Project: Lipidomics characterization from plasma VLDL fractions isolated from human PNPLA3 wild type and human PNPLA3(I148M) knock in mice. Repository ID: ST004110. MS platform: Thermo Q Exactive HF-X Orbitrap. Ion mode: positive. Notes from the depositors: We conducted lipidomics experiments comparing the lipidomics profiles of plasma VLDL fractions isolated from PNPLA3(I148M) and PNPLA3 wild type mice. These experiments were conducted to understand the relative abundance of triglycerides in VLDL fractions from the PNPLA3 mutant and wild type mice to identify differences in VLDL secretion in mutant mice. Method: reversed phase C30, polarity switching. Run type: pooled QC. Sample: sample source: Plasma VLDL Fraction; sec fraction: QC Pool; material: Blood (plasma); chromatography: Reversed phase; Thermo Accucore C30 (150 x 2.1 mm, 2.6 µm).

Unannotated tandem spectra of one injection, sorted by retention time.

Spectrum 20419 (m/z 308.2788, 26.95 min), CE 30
mz	89.060	61.960	294.737	156.012	86.049	289.709
Relative intensity	100	57	56	56	49	49

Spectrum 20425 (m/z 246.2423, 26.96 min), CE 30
mz	246.242	214.011	141.073	228.232
Relative intensity	100	23	5	5

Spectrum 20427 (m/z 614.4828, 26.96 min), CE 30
mz	210.821	210.833	89.060	210.812	452.936	269.291	452.970	143.103	164.833	315.060
Relative intensity	100	62	29	20	18	16	16	15	15	15

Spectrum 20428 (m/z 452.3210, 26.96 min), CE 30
mz	185.779	282.930	410.349	181.902	96.081	87.865	262.998	83.981	276.046	91.866
Relative intensity	100	92	91	80	76	75	75	71	70	67

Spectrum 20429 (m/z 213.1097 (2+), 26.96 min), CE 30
mz	213.111	302.557	88.076	154.529	174.858	124.127	135.546	51.826	327.605	265.115
Relative intensity	100	64	55	42	42	41	38	38	37	36

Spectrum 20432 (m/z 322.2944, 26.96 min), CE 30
mz	212.244	89.060	228.170	311.954	280.265	132.159	74.921
Relative intensity	100	33	12	12	12	11	11

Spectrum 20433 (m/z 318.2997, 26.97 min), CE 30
mz	211.898	318.299	155.042	288.814	266.967
Relative intensity	100	28	12	12	12

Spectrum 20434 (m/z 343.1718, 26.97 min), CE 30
mz	213.156	163.075	105.033	235.913	239.124	61.947	119.956	201.982	257.122
Relative intensity	100	69	40	23	22	21	19	19	19

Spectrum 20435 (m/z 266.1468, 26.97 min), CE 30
mz	221.126	129.995	107.112	93.944	128.930	137.881	124.843
Relative intensity	100	97	83	75	75	71	64

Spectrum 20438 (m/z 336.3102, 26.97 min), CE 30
mz	211.904	211.892	151.096	89.060	292.043	105.098	161.933
Relative intensity	100	64	30	29	23	19	19

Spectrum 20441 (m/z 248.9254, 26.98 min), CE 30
mz	214.294	202.893	225.909	55.499	217.603	214.284	104.243	135.689	242.844	56.294
Relative intensity	100	50	43	23	23	20	20	20	20	19

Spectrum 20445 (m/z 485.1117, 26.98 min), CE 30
mz	89.060	78.110	414.984	62.933	142.183	180.018	301.813
Relative intensity	100	100	95	92	92	90	88

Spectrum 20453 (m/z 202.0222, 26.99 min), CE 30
mz	179.006	94.108	161.931	103.090	64.944	54.074
Relative intensity	100	15	14	13	13	11

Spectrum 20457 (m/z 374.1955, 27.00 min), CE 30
mz	234.946	244.267	228.751	219.253	50.020	216.217	251.317
Relative intensity	100	99	97	96	92	89	86

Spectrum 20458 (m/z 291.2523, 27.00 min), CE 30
mz	210.934	210.920	145.893	71.086	191.982
Relative intensity	100	40	13	13	12

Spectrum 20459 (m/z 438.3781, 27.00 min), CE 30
mz	355.657	117.914	342.400	91.051	345.089
Relative intensity	100	95	92	91	88

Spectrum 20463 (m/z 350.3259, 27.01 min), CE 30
mz	161.921	158.054	59.084	191.013	115.087	199.935
Relative intensity	100	93	90	88	86	80

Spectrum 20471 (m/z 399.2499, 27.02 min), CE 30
mz	253.771	262.913	305.329	99.117	248.088	85.914
Relative intensity	100	99	93	93	93	88

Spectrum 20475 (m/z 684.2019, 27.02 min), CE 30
mz	359.028	573.298	198.142	118.842	150.907	273.965	61.075
Relative intensity	100	68	60	59	58	55	49

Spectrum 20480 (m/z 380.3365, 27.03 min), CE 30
mz	213.247	89.060	277.181	258.819	341.037	364.719	192.985	354.831	162.966
Relative intensity	100	40	26	24	24	24	23	23	23

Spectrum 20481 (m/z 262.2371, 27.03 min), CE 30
mz	210.983	262.237	210.971	210.964	90.977	65.077	210.995	106.859	128.979	214.215
Relative intensity	100	54	45	21	20	15	14	14	12	12

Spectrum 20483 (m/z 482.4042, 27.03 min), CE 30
mz	133.085	466.361	273.994	430.446	427.444	202.080	368.456
Relative intensity	100	91	83	82	80	76	74

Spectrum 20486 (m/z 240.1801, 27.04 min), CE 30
mz	211.860	133.086	202.963	61.955	63.034	210.140
Relative intensity	100	13	12	12	12	11

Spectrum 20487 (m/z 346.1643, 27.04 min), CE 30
mz	311.300	133.019	153.160	253.200	129.044	332.961	212.103
Relative intensity	100	95	85	81	77	76	75

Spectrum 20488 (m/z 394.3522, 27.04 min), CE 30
mz	213.648	213.661	302.555	276.209	129.357	387.377	153.294	82.533	196.609	116.374
Relative intensity	100	99	48	36	35	34	34	32	32	31

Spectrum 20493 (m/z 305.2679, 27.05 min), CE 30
mz	210.203	210.190	89.060	293.188
Relative intensity	100	74	31	14

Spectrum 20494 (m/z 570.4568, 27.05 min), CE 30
mz	89.060	142.936	51.959	395.447	164.056	270.166	208.889
Relative intensity	100	43	42	42	41	40	40

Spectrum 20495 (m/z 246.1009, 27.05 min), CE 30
mz	214.296	159.839	105.500	161.934	89.344	51.587	68.432	73.350	61.882	63.682
Relative intensity	100	23	21	20	19	19	18	18	18	17

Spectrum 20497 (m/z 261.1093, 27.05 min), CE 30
mz	261.109	213.778	162.962	133.824
Relative intensity	100	26	5	5

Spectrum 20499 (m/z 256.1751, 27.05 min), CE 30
mz	89.060	174.069	133.086
Relative intensity	100	72	70
